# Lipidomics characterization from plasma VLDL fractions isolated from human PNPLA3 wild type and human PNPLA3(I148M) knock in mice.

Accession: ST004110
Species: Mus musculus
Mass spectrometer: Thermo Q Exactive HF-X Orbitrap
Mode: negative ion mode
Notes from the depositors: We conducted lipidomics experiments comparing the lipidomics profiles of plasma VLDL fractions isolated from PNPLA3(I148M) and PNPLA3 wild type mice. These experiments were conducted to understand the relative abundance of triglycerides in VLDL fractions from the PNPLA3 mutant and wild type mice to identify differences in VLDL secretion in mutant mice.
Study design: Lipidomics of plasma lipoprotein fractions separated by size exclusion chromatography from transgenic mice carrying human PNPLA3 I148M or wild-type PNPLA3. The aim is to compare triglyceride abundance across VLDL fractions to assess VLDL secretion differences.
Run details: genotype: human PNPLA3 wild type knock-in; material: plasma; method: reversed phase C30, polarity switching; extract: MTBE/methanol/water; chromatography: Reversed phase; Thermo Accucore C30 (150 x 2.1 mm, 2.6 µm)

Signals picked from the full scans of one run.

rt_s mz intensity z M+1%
493 212.9649 6.9e4 - -
493 237.0756 5.5e4 - -
494 359.1082 9.4e4 - -
494 376.0679 7.3e4 - -
494 588.8358 7.3e4 - -
494 480.9607 6.9e4 - -
494 330.1121 5.8e4 - -
495 378.9324 7.4e4 - -
497 229.0084 5.0e4 - -
498 325.1843 6.5e4 - -
498 299.0980 6.2e4 - -
499 224.9628 1.2e5 - -
499 262.9896 8.5e4 - -
499 253.1449 8.3e4 - -
499 638.8126 7.2e4 - -
499 844.9484 5.2e4 - -
500 396.8915 5.2e4 - -
501 249.9636 1.0e5 - -
501 393.9434 5.4e4 - -
501 548.8825 5.3e4 - -
501 280.0897 5.2e4 - -
502 522.9103 5.2e4 - -
503 576.8824 7.3e4 - -
504 249.2139 9.4e4 - -
504 773.6429 7.5e4 - -
504 236.9297 6.4e4 - -
504 666.8444 6.0e4 - -
504 490.8586 5.7e4 - -
505 534.9316 9.0e4 - -
505 838.9490 8.0e4 - -
505 458.8947 7.2e4 - -
505 301.5245 6.5e4 - -
505 634.8806 6.2e4 - -
505 690.7836 5.7e4 - -
506 372.1139 8.2e4 - -
506 208.0726 7.3e4 - -
506 245.9890 6.5e4 - -
506 644.8048 5.7e4 - -
507 586.8378 1.1e5 - -
507 762.6021 6.5e4 - -
507 743.5959 5.5e4 - -
508 248.9373 1.6e5 - -
509 540.9236 6.8e4 - -
510 294.9539 7.0e4 - -
511 540.8579 1.1e5 - -
511 602.8537 1.0e5 - -
512 253.1449 6.2e4 - -
513 212.8817 8.0e4 - -
514 249.0097 1.7e5 - -
515 616.8701 7.0e4 - -
515 267.0678 5.8e4 - -
516 247.7944 7.1e4 - -
518 249.0235 1.5e5 - -
518 249.1175 1.0e5 - -
518 236.9294 7.3e4 - -
519 756.9446 7.3e4 - -
519 362.8761 6.5e4 - -
519 644.8050 5.2e4 - -
521 243.0604 9.8e4 - -
521 249.9638 8.0e4 - -
521 256.9555 6.2e4 - -
522 212.9107 9.7e4 - -
522 590.8979 6.0e4 - -
524 838.9480 7.6e4 - -
524 362.9417 6.2e4 - -
524 353.9548 6.1e4 - -
525 640.8103 8.9e4 - -
525 586.8373 5.5e4 - -
526 634.8818 6.3e4 - -
526 688.9575 4.9e4 - -
527 466.9447 7.8e4 - -
528 250.9806 9.1e4 - -
528 262.9896 7.1e4 - -
529 224.9621 1.4e5 - -
529 550.8803 1.3e5 - -
529 540.9238 6.6e4 - -
530 249.1201 9.0e4 - -
531 514.9216 7.8e4 - -
532 343.1241 6.7e4 - -
532 346.9977 6.5e4 - -
533 506.8724 6.3e4 - -
534 576.8824 7.7e4 - -
534 230.0414 7.5e4 - -
535 248.7299 1.3e5 - -
536 353.9546 9.0e4 - -
536 424.8886 8.8e4 - -
536 396.8916 6.0e4 - -
536 304.9144 6.0e4 - -
537 638.8128 6.5e4 - -
538 372.1140 8.9e4 - -
538 237.0758 6.1e4 - -
539 225.8970 8.0e4 - -
539 362.8760 7.7e4 - -
539 343.1244 6.9e4 - -
539 456.8981 5.8e4 - -
539 325.1844 8.9e4 - -
540 210.8837 1.4e5 - -
540 212.8817 1.3e5 - -
540 247.7940 9.2e4 - -
541 658.8195 6.0e4 - -
